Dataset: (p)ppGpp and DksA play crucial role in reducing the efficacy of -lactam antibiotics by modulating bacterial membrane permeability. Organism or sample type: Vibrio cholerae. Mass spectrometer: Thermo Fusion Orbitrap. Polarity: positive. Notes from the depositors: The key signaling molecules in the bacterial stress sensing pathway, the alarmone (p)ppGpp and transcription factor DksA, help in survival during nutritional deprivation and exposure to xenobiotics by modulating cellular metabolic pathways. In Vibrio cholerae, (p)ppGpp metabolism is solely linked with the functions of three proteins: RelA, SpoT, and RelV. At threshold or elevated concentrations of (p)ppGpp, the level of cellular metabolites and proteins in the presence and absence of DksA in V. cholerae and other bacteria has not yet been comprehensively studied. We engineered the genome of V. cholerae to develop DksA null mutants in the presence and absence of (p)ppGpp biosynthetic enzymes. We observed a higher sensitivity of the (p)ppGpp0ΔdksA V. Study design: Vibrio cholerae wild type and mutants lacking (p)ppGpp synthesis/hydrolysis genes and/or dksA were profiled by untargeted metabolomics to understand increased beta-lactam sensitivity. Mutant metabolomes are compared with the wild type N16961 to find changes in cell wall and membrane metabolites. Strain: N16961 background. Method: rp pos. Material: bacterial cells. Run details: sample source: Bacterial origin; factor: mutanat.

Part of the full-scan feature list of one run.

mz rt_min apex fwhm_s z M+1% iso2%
169.0859 6.54 1.1e4 30 - - -
394.3470 6.54 7.1e3 50 - - -
281.2476 6.54 5.2e3 66 - - -
104.0707 6.54 4.7e3 12 - - -
236.2090 6.54 4.2e3 23 - - -
172.9785 6.54 4.2e3 50 - - -
103.0060 6.54 3.0e3 18 - - -
139.0754 6.57 2.0e4 91 - - -
141.0910 6.57 1.4e4 43 - - -
665.3508 6.57 6.0e3 7 - - -
151.9746 6.57 5.9e3 122 - - -
239.0762 6.57 5.2e3 57 - - -
252.1887 6.57 4.6e3 73 - - -
222.1126 6.57 4.4e3 19 - - -
365.1056 6.57 4.2e3 20 - - -
251.2370 6.57 3.9e3 27 - - -
224.0670 6.57 3.8e3 14 - - -
265.2163 6.57 3.6e3 34 - - -
170.0213 6.60 2.2e4 11 - - -
360.2132 6.60 1.3e4 7 - - -
148.0394 6.60 1.1e4 16 - - -
142.9490 6.60 4.7e3 23 - - -
263.2493 6.60 4.5e3 50 - - -
134.0380 6.60 4.4e3 50 - - -
357.0670 6.60 3.8e3 27 - - -
229.2163 6.60 3.5e3 27 - - -
242.2196 6.60 3.0e3 12 - - -
162.9914 6.63 3.1e4 27 - - -
203.1278 6.63 5.4e3 90 - - -
165.1387 6.63 5.1e3 80 - - -
237.1852 6.63 4.4e3 12 - - -
119.0704 6.63 4.2e3 58 - - -
197.1173 6.63 4.1e3 32 - - -
158.9631 6.63 3.3e3 21 - - -
255.1721 6.66 9.2e3 204 - - -
282.2792 6.66 5.4e3 55 - - -
129.0544 6.66 5.2e3 27 - - -
171.1744 6.66 4.4e3 23 - - -
158.1257 6.66 4.1e3 51 - - -
168.0080 6.66 3.8e3 12 - - -
88.9527 6.66 3.0e3 12 - - -
143.0703 6.69 1.1e4 48 - - -
153.0910 6.69 1.0e4 92 - - -
70.9806 6.69 6.3e3 122 - - -
113.0190 6.69 6.1e3 92 - - -
203.1067 6.69 5.1e3 55 - - -
181.0020 6.69 4.7e3 55 - - -
153.0071 6.69 4.4e3 12 - - -
201.1120 6.69 3.9e3 23 - - -
83.0217 6.69 3.7e3 21 - - -
617.1979 6.69 3.4e3 20 - - -
284.9287 6.72 5.2e3 21 - - -
219.0275 6.72 4.0e3 16 - - -
95.0605 6.72 3.9e3 20 - - -
179.1054 6.72 3.7e3 25 - - -
164.1363 6.72 3.6e3 23 - - -
187.0714 6.72 3.0e3 12 - - -
148.9758 6.75 1.9e4 27 - - -
493.1786 6.75 1.1e4 7 - - -
185.0785 6.75 9.2e3 11 - - -
183.0628 6.75 9.1e3 12 - - -
165.0523 6.75 6.0e3 34 - - -
131.1180 6.75 6.0e3 103 - - -
137.0767 6.75 3.3e3 21 - - -
104.0788 6.75 3.1e3 14 - - -
217.1798 6.78 2.2e4 456 - - -
167.0680 6.78 6.9e3 69 - - -
255.1956 6.78 4.4e3 60 - - -
159.1129 6.78 3.4e3 21 - - -
521.8166 6.81 2.8e4 11 2 57 -
392.2181 6.81 1.9e4 11 - - -
161.0961 6.81 5.6e3 119 - - -
159.0587 6.81 5.6e3 11 - - -
227.2370 6.81 4.6e3 55 - - -
305.2517 6.81 3.2e3 14 - - -
171.0992 6.84 1.7e4 11 - - -
565.3326 6.84 1.7e4 9 2 53 -
165.0910 6.84 1.6e4 43 - - -
181.0406 6.84 1.2e4 9 - - -
209.0785 6.84 6.2e3 16 - - -
187.0965 6.84 5.7e3 119 - - -
122.0893 6.84 4.0e3 14 - - -
253.2164 6.87 8.2e3 37 - - -
241.2048 6.87 7.2e3 32 - - -
179.1060 6.87 4.8e3 23 - - -
249.1850 6.87 4.5e3 25 - - -
175.1114 6.87 4.4e3 11 - - -
211.1329 6.87 4.1e3 23 - - -
129.0545 6.87 3.7e3 18 - - -
257.2112 6.87 3.4e3 25 - - -
346.1975 6.90 1.3e4 9 - - -
125.0598 6.90 1.3e4 176 - - -
449.1218 6.90 4.4e3 27 - - -
159.9692 6.90 3.9e3 25 - - -
102.0093 6.90 3.6e3 21 - - -
163.0746 6.90 3.0e3 16 - - -
328.2231 6.93 1.4e4 9 - - -
223.2057 6.93 1.2e4 495 - - -
415.2190 6.93 9.3e3 9 - - -
421.3223 6.93 6.1e3 254 - - -
151.0753 6.93 5.7e3 18 - - -
236.2090 6.93 5.4e3 14 - - -
131.0704 6.93 5.1e3 19 - - -
306.2430 6.93 4.5e3 11 - - -
123.0918 6.93 3.9e3 27 - - -
320.2879 6.93 3.8e3 23 - - -
143.0816 6.93 3.5e3 23 - - -
191.1795 6.93 3.5e3 12 - - -
173.0809 6.96 7.5e3 76 - - -
229.1798 6.96 6.6e3 46 - - -
195.0628 6.96 5.7e3 11 - - -
225.1474 6.96 4.0e3 18 - - -
144.9482 6.96 3.8e3 23 - - -
135.0441 6.99 1.3e4 16 - - -
235.1541 6.99 7.3e3 119 - - -
518.2824 6.99 7.0e3 7 - - -
165.1275 6.99 4.5e3 35 - - -
215.0663 6.99 4.1e3 27 - - -
115.0367 6.99 2.9e3 11 - - -
237.0793 7.02 3.0e4 307 - - -
245.1860 7.02 2.2e4 5 - - -
205.0859 7.02 1.1e4 23 - - -
157.0261 7.02 4.1e3 9 - - -
141.0659 7.02 4.0e3 21 - - -
207.1592 7.02 3.8e3 32 - - -
348.1594 7.02 3.7e3 9 - - -
227.1642 7.04 5.9e3 41 - - -
149.0961 7.04 5.3e3 21 - - -
357.0668 7.04 5.0e3 16 - - -
216.1288 7.04 4.9e3 28 - - -
118.0500 7.04 4.7e3 53 - - -
206.0668 7.04 4.4e3 27 - - -
332.2796 7.04 4.4e3 27 - - -
218.1832 7.04 3.0e3 14 - - -
153.0542 7.07 9.0e3 9 - - -
208.1777 7.07 7.5e3 154 - - -
194.1175 7.10 2.5e4 28 - - -
209.1148 7.10 2.2e4 12 - - -
171.1016 7.10 9.8e3 55 - - -
151.9746 7.10 5.6e3 62 - - -
280.0968 7.10 4.7e3 21 - - -
375.0950 7.10 4.3e3 28 - - -
345.1950 7.10 4.0e3 57 - - -
428.3819 7.10 3.7e3 14 - - -
136.0758 7.13 5.9e3 16 - - -
241.1799 7.13 4.9e3 14 - - -
299.1984 7.13 4.3e3 55 - - -
144.9809 7.13 4.1e3 12 - - -
76.0395 7.13 3.7e3 16 - - -
127.0755 7.16 2.4e4 90 - - -
372.2185 7.16 1.5e4 7 - - -
313.1987 7.16 5.0e3 53 - - -
196.0029 7.16 3.9e3 27 - - -
235.1904 7.16 3.8e3 23 - - -
318.1813 7.19 2.2e4 5 - - -
185.1536 7.19 2.2e4 525 - - -
501.2525 7.19 8.8e3 7 - - -
247.2268 7.19 8.3e3 229 - - -
169.0859 7.19 7.3e3 21 - - -
151.0742 7.22 6.4e3 18 - - -
292.2201 7.22 5.2e3 25 - - -
209.0785 7.22 4.5e3 19 - - -
142.0350 7.22 4.3e3 12 - - -
219.0275 7.22 3.9e3 12 - - -
165.1387 7.22 3.9e3 19 - - -
199.0965 7.22 3.4e3 18 - - -
519.1390 7.25 1.3e4 307 - - -
214.0897 7.25 6.2e3 165 - - -
129.0544 7.25 5.1e3 11 - - -
213.1122 7.25 4.8e3 41 - - -
211.2057 7.25 4.8e3 92 - - -
161.9814 7.25 4.6e3 28 - - -
153.0069 7.25 4.6e3 16 - - -
267.2321 7.25 3.9e3 14 - - -
169.0472 7.25 3.4e3 23 - - -
279.1703 7.28 3.1e4 7 - - -
241.2162 7.28 2.2e4 525 - - -
205.0859 7.28 1.1e4 19 - - -
109.0649 7.28 8.4e3 277 - - -
313.2140 7.28 7.8e3 96 - - -
236.6784 7.28 6.5e3 9 - - -
135.9999 7.28 5.3e3 19 - - -
217.8672 7.28 4.6e3 48 - - -
206.0668 7.28 4.4e3 11 - - -
225.1104 7.28 4.3e3 14 - - -
217.1588 7.28 4.3e3 37 - - -
128.1152 7.28 4.1e3 12 - - -
155.0679 7.31 1.4e4 294 - - -
151.1482 7.31 5.5e3 112 - - -
431.2502 7.31 4.5e3 12 - - -
393.2976 7.31 4.5e3 23 - - -
203.0591 7.31 4.3e3 53 - - -
252.1888 7.31 4.1e3 46 - - -
396.2313 7.34 1.5e4 9 - - -
379.2233 7.34 1.2e4 7 - - -
215.1432 7.34 5.2e3 18 - - -
203.1642 7.34 5.1e3 21 - - -
594.1580 7.34 5.1e3 43 - - -
172.9785 7.34 4.5e3 12 - - -
142.9494 7.34 4.5e3 39 - - -
